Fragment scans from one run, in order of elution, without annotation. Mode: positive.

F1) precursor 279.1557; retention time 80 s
263.9956 Th / 101, 261.2186 Th / 336, 243.2076 Th / 149, 222.7847 Th / 108, 189.8748 Th / 126, 149.0214 Th / 1000, 142.9525 Th / 121, 124.1272 Th / 103, 109.0997 Th / 163

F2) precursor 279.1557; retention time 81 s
261.1312 Th / 249, 243.2082 Th / 94, 238.8367 Th / 48, 237.8398 Th / 129, 234.9050 Th / 64, 221.0966 Th / 36, 204.9856 Th / 1000, 166.9795 Th / 231, 151.0378 Th / 30, 148.9421 Th / 216

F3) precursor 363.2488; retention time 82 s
346.1421 Th / 33, 344.9764 Th / 236, 327.3300 Th / 31, 304.9366 Th / 26, 265.1023 Th / 138, 247.0521 Th / 1000, 149.0311 Th / 155, 99.1144 Th / 211

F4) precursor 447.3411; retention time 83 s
417.7795 Th / 230, 407.7833 Th / 1000, 406.7853 Th / 68, 358.8937 Th / 428, 356.8946 Th / 126, 355.2997 Th / 38, 318.8525 Th / 131, 316.8546 Th / 46, 179.0329 Th / 202, 149.0216 Th / 100

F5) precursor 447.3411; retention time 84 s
431.1765 Th / 804, 430.0201 Th / 452, 429.1478 Th / 485, 402.8525 Th / 119, 383.9014 Th / 83, 307.2121 Th / 703, 289.1443 Th / 948, 266.9059 Th / 106, 149.0115 Th / 196, 141.1165 Th / 1000

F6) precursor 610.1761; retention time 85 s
418.9899 Th / 122, 400.9795 Th / 267, 355.0653 Th / 1000, 299.0579 Th / 368, 285.0060 Th / 961, 281.0475 Th / 323, 266.9955 Th / 181, 239.0912 Th / 199, 221.0813 Th / 590, 149.0429 Th / 497

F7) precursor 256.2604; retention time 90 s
239.2445 Th / 602, 238.2023 Th / 1000, 227.1626 Th / 83, 220.1909 Th / 138, 215.8366 Th / 255, 214.9741 Th / 117, 213.0262 Th / 78, 196.1000 Th / 117, 182.1656 Th / 184, 162.9505 Th / 87

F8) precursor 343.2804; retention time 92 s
330.8460 Th / 316, 320.8502 Th / 1000, 319.8535 Th / 147, 318.8497 Th / 42, 316.8524 Th / 138, 302.8397 Th / 41, 243.0938 Th / 50, 231.9172 Th / 34, 229.9211 Th / 131, 120.9809 Th / 33

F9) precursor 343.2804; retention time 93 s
326.0801 Th / 231, 325.2039 Th / 200, 301.9485 Th / 123, 284.0460 Th / 115, 283.0468 Th / 235, 280.0907 Th / 159, 243.0754 Th / 277, 240.2706 Th / 323, 230.9835 Th / 1000, 119.0507 Th / 545

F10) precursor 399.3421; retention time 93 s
377.7382 Th / 100, 367.7412 Th / 134, 299.1583 Th / 296, 255.1902 Th / 85, 199.0702 Th / 1000, 143.0082 Th / 130, 129.0530 Th / 580, 111.0427 Th / 668, 101.0946 Th / 85, 101.0585 Th / 292

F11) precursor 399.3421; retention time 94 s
381.6880 Th / 68, 380.8519 Th / 64, 358.8916 Th / 60, 299.1339 Th / 1000, 273.2147 Th / 228, 255.1507 Th / 969, 237.2214 Th / 33, 199.1472 Th / 84, 129.0739 Th / 188, 110.9793 Th / 52

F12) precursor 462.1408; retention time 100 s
446.1884 Th / 28, 445.0733 Th / 1000, 444.0075 Th / 138, 426.0118 Th / 33, 420.8389 Th / 48, 401.8610 Th / 104, 398.9359 Th / 69

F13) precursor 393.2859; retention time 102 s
393.2842 Th / 508, 375.7314 Th / 536, 375.0315 Th / 417, 281.1444 Th / 1000, 280.1431 Th / 850, 263.1989 Th / 378, 261.1640 Th / 259, 150.0146 Th / 351, 148.9384 Th / 861, 114.0952 Th / 250

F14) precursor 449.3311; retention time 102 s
419.7778 Th / 276, 409.7822 Th / 1000, 408.7855 Th / 128, 360.8916 Th / 292, 358.8939 Th / 256, 320.8503 Th / 78, 181.0305 Th / 93, 118.0080 Th / 64, 110.0890 Th / 77, 109.0741 Th / 73

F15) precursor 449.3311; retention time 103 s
432.9431 Th / 889, 431.9433 Th / 812, 431.1788 Th / 730, 408.0403 Th / 313, 406.4495 Th / 881, 392.0357 Th / 332, 389.3311 Th / 581, 386.8447 Th / 1000, 291.1332 Th / 625, 108.9975 Th / 527

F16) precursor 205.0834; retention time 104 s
188.0639 Th / 45, 187.1472 Th / 424, 163.8607 Th / 1000, 149.0768 Th / 287, 145.1292 Th / 241, 135.1192 Th / 46

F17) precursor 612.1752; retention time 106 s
402.9781 Th / 147, 357.0632 Th / 1000, 356.0651 Th / 463, 355.0650 Th / 634, 301.0555 Th / 139, 299.0547 Th / 151, 287.0029 Th / 269, 285.0062 Th / 224, 221.0809 Th / 303, 149.0430 Th / 238

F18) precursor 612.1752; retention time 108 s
594.8783 Th / 150, 593.9404 Th / 134, 582.7834 Th / 49, 581.4509 Th / 46, 579.2424 Th / 64, 567.9402 Th / 46, 357.0212 Th / 1000, 356.1238 Th / 407, 355.0211 Th / 521, 282.8463 Th / 119

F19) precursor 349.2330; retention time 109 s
332.1071 Th / 276, 331.2334 Th / 641, 307.8378 Th / 239, 289.2659 Th / 167, 285.8236 Th / 119, 247.0524 Th / 1000, 237.0179 Th / 124, 233.8453 Th / 134, 233.1267 Th / 980, 149.0657 Th / 667

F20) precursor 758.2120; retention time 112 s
740.7844 Th / 233, 739.7302 Th / 323, 697.6379 Th / 122, 503.7206 Th / 117, 503.0907 Th / 752, 429.0302 Th / 379, 415.3734 Th / 157, 355.0721 Th / 221, 341.0138 Th / 238, 281.0255 Th / 1000

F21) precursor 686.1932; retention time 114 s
668.7803 Th / 140, 667.6629 Th / 113, 652.9085 Th / 47, 447.1603 Th / 52, 431.0619 Th / 1000, 430.1750 Th / 290, 429.0433 Th / 357, 371.1264 Th / 57, 357.0657 Th / 146, 355.1114 Th / 168

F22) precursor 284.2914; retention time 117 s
268.0951 Th / 103, 267.0439 Th / 1000, 266.2281 Th / 700, 249.1636 Th / 305, 248.2067 Th / 163, 243.1679 Th / 188, 240.1866 Th / 93, 239.2072 Th / 216, 225.0463 Th / 124, 222.9021 Th / 131

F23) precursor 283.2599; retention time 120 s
283.2589 Th / 1000, 278.8097 Th / 211, 265.2118 Th / 169, 248.2400 Th / 118, 135.1148 Th / 115, 133.0841 Th / 161, 121.0997 Th / 119, 109.0997 Th / 113, 97.1001 Th / 138, 95.0844 Th / 237

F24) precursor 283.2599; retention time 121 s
266.2689 Th / 169, 265.1673 Th / 1000, 247.2112 Th / 364, 241.8265 Th / 122, 241.0207 Th / 83, 237.2049 Th / 97, 195.2015 Th / 76, 177.0097 Th / 165, 132.9985 Th / 104, 123.0792 Th / 98

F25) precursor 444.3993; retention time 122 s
434.9181 Th / 273, 427.0997 Th / 933, 426.0751 Th / 1000, 415.6700 Th / 260, 403.7847 Th / 224, 403.0006 Th / 294, 384.7788 Th / 241, 381.3913 Th / 336, 362.1889 Th / 212, 293.1231 Th / 190

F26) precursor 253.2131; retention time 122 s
253.2114 Th / 114, 239.9157 Th / 306, 229.9205 Th / 1000, 217.1928 Th / 24, 211.9091 Th / 74, 140.9896 Th / 29, 138.9912 Th / 24, 123.1150 Th / 29, 109.0999 Th / 32, 95.0844 Th / 35

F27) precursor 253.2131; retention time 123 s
235.1885 Th / 1000, 217.1717 Th / 363, 211.1161 Th / 179, 207.1664 Th / 219, 197.1859 Th / 72, 195.0525 Th / 120, 193.0540 Th / 93, 175.0522 Th / 74, 151.1552 Th / 81, 147.1248 Th / 68

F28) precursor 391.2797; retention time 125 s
279.1014 Th / 1000, 261.0214 Th / 260, 166.9468 Th / 170, 148.9582 Th / 879, 113.0451 Th / 263

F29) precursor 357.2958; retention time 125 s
326.8491 Th / 242, 317.8560 Th / 48, 316.8541 Th / 1000, 298.8434 Th / 29, 287.0022 Th / 72, 267.9642 Th / 396, 237.9183 Th / 39, 227.9224 Th / 135, 209.9081 Th / 23, 115.0375 Th / 446

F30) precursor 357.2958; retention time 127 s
339.9140 Th / 52, 338.9592 Th / 121, 315.8621 Th / 61, 314.0642 Th / 20, 296.9395 Th / 25, 245.0849 Th / 1000, 227.0611 Th / 150, 132.9657 Th / 219, 114.9516 Th / 349, 113.0449 Th / 70

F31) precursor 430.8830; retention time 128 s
412.9603 Th / 29, 389.7100 Th / 20, 320.8782 Th / 1000, 319.8843 Th / 32, 318.8612 Th / 485, 210.8503 Th / 53, 208.8932 Th / 100

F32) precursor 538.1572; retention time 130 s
521.1382 Th / 1000, 520.3583 Th / 136, 519.5370 Th / 49, 505.1010 Th / 371, 478.8750 Th / 46, 478.0283 Th / 61, 474.9121 Th / 48, 282.9712 Th / 134, 282.0570 Th / 31, 281.0526 Th / 72

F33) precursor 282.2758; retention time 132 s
265.2296 Th / 1000, 264.1604 Th / 342, 247.1735 Th / 377, 246.2289 Th / 60, 240.8385 Th / 92, 219.0482 Th / 59, 156.1894 Th / 72, 138.1603 Th / 43, 125.1359 Th / 63, 95.1110 Th / 44

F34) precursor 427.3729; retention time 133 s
354.0867 Th / 23, 322.3425 Th / 22, 298.3058 Th / 20, 269.2065 Th / 78, 185.1151 Th / 25, 147.0623 Th / 54, 136.0604 Th / 41, 129.0530 Th / 672, 111.0426 Th / 1000, 101.0585 Th / 519

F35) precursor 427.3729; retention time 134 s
409.1637 Th / 43, 366.8841 Th / 21, 287.1580 Th / 271, 269.1369 Th / 1000, 128.9350 Th / 134, 111.0620 Th / 33

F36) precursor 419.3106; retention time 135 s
401.8647 Th / 55, 400.9978 Th / 154, 391.8782 Th / 35, 384.1579 Th / 30, 359.8722 Th / 33, 358.7570 Th / 44, 293.1796 Th / 477, 275.0312 Th / 1000, 148.9731 Th / 102, 127.0980 Th / 382

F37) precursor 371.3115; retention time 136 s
361.9586 Th / 77, 355.0635 Th / 116, 316.8562 Th / 58, 285.0061 Th / 154, 195.0329 Th / 120, 147.0629 Th / 151, 133.0842 Th / 37, 129.0529 Th / 816, 111.0426 Th / 1000, 101.0584 Th / 446

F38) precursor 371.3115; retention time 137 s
355.1324 Th / 250, 354.4341 Th / 29, 259.1187 Th / 1000, 241.1691 Th / 256, 240.2911 Th / 21, 146.9828 Th / 185, 128.9499 Th / 215, 110.9500 Th / 33

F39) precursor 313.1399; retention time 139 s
290.8015 Th / 262, 280.8080 Th / 589, 255.8849 Th / 571, 183.0989 Th / 682, 129.0531 Th / 783, 111.0426 Th / 1000, 109.0995 Th / 266, 101.0585 Th / 422, 95.0845 Th / 276, 91.0532 Th / 359

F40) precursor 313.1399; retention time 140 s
295.1218 Th / 1000, 269.1523 Th / 255, 257.1957 Th / 184, 255.2677 Th / 88, 249.2328 Th / 96, 239.2620 Th / 86, 205.0284 Th / 711, 183.1358 Th / 382, 149.1094 Th / 268, 129.1167 Th / 112

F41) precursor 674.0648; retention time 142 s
369.0001 Th / 264, 323.0148 Th / 900, 305.9691 Th / 113, 295.0182 Th / 108, 279.0237 Th / 164, 277.0081 Th / 1000, 249.0133 Th / 123, 222.9326 Th / 208, 219.9748 Th / 118, 162.9904 Th / 116

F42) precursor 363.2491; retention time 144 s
346.1067 Th / 50, 345.0845 Th / 147, 335.9857 Th / 31, 323.0052 Th / 20, 317.0252 Th / 36, 307.3271 Th / 24, 265.1140 Th / 181, 247.0868 Th / 1000, 233.2656 Th / 24, 148.9659 Th / 185

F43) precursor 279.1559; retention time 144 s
279.1600 Th / 294, 261.2158 Th / 213, 257.0199 Th / 127, 229.9189 Th / 234, 201.0444 Th / 105, 181.0338 Th / 110, 179.0322 Th / 309, 149.0215 Th / 1000, 121.0994 Th / 170, 109.0998 Th / 115

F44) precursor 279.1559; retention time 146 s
261.0549 Th / 266, 243.1550 Th / 101, 237.8534 Th / 81, 236.0633 Th / 56, 234.9211 Th / 53, 223.1304 Th / 76, 215.0121 Th / 41, 205.0126 Th / 1000, 166.9635 Th / 190, 148.9923 Th / 194

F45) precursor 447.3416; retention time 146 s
417.7787 Th / 217, 407.7835 Th / 1000, 389.7759 Th / 44, 358.8942 Th / 410, 356.8951 Th / 164, 318.8516 Th / 174, 316.8549 Th / 50, 179.0325 Th / 160, 149.0213 Th / 88, 138.9910 Th / 73

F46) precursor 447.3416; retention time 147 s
431.1922 Th / 374, 430.1557 Th / 189, 429.2365 Th / 127, 405.9742 Th / 73, 404.1570 Th / 61, 367.2848 Th / 80, 307.2534 Th / 532, 289.0999 Th / 1000, 149.0235 Th / 95, 141.0899 Th / 861

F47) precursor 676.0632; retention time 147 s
325.0119 Th / 884, 297.0166 Th / 282, 279.0060 Th / 1000, 268.9855 Th / 327, 251.0120 Th / 292, 237.9799 Th / 266, 224.9306 Th / 452, 221.9728 Th / 481, 194.9622 Th / 484, 164.9887 Th / 274

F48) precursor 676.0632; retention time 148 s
547.1122 Th / 36, 372.0556 Th / 36, 370.9798 Th / 1000, 370.0328 Th / 56, 369.0217 Th / 131, 353.0395 Th / 22, 326.0743 Th / 40, 324.9707 Th / 140, 322.9968 Th / 27, 281.0722 Th / 21

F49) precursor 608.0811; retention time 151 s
591.3889 Th / 76, 590.2566 Th / 50, 404.9992 Th / 666, 307.1451 Th / 39, 250.9706 Th / 21, 204.0119 Th / 1000, 186.0776 Th / 156, 168.0690 Th / 55, 144.0852 Th / 34, 137.9653 Th / 189

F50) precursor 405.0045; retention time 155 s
396.9591 Th / 65, 388.3102 Th / 44, 387.2432 Th / 99, 306.9590 Th / 1000, 292.8682 Th / 450, 289.0671 Th / 60, 274.9092 Th / 907, 227.0135 Th / 34, 209.0336 Th / 33, 96.9944 Th / 211

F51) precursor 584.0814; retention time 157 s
576.3923 Th / 223, 575.7260 Th / 593, 574.5110 Th / 337, 567.2205 Th / 444, 566.2996 Th / 1000, 565.3154 Th / 389, 549.2464 Th / 209, 548.0768 Th / 257, 437.2539 Th / 155, 405.0096 Th / 611

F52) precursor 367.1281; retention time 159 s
349.0760 Th / 25, 335.0509 Th / 197, 231.9731 Th / 60, 208.0028 Th / 205, 159.9684 Th / 1000, 114.0023 Th / 21

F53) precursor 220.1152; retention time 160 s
202.9359 Th / 31, 202.0301 Th / 1000, 184.0616 Th / 108, 90.0471 Th / 260

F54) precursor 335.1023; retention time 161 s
317.1479 Th / 130, 289.1901 Th / 21, 260.9955 Th / 324, 217.0154 Th / 156, 176.0080 Th / 492, 172.9711 Th / 79, 159.9814 Th / 1000

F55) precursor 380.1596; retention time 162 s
363.1650 Th / 34, 362.1465 Th / 157, 335.9680 Th / 22, 335.0871 Th / 976, 334.2358 Th / 46, 221.1129 Th / 24, 159.9773 Th / 1000, 142.0572 Th / 21

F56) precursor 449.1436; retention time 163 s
449.1428 Th / 173, 393.0815 Th / 1000, 337.0192 Th / 566, 260.9889 Th / 98

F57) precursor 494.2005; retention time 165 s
479.0386 Th / 100, 449.1424 Th / 513, 393.0817 Th / 1000, 363.1849 Th / 68, 337.0203 Th / 314, 333.0283 Th / 233, 322.2490 Th / 74, 196.0254 Th / 81, 184.0702 Th / 84, 114.0900 Th / 688

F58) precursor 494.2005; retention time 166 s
488.2524 Th / 134, 477.1789 Th / 195, 476.1942 Th / 604, 462.3354 Th / 77, 459.2396 Th / 87, 457.3466 Th / 72, 449.2135 Th / 1000, 431.3095 Th / 151, 422.4890 Th / 70, 379.2090 Th / 81

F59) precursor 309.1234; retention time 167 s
309.1232 Th / 785, 292.0955 Th / 23, 286.9301 Th / 31, 263.1178 Th / 218, 177.0997 Th / 162, 174.0560 Th / 1000, 146.0612 Th / 40, 136.0740 Th / 105, 128.0512 Th / 267, 100.0381 Th / 26

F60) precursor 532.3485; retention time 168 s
532.3472 Th / 54, 487.2903 Th / 302, 431.2286 Th / 830, 375.1672 Th / 1000, 319.1053 Th / 38

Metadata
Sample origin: Homo sapiens
Instrument: LTQ Orbitrap Velos
Preparation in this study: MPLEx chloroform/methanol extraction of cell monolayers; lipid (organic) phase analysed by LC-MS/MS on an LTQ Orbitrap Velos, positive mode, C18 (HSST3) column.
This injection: strain: Calu-3; method: lipidomics LC-MS/MS, positive mode, C18 column, LTQ Orbitrap Velos; time: 7 h; treatment: pandemic H1N1 influenza virus (Cal04); material: cultured lung cells, lipid extract; extract: MPLEx chloroform/methanol, organic phase (lipids)
Data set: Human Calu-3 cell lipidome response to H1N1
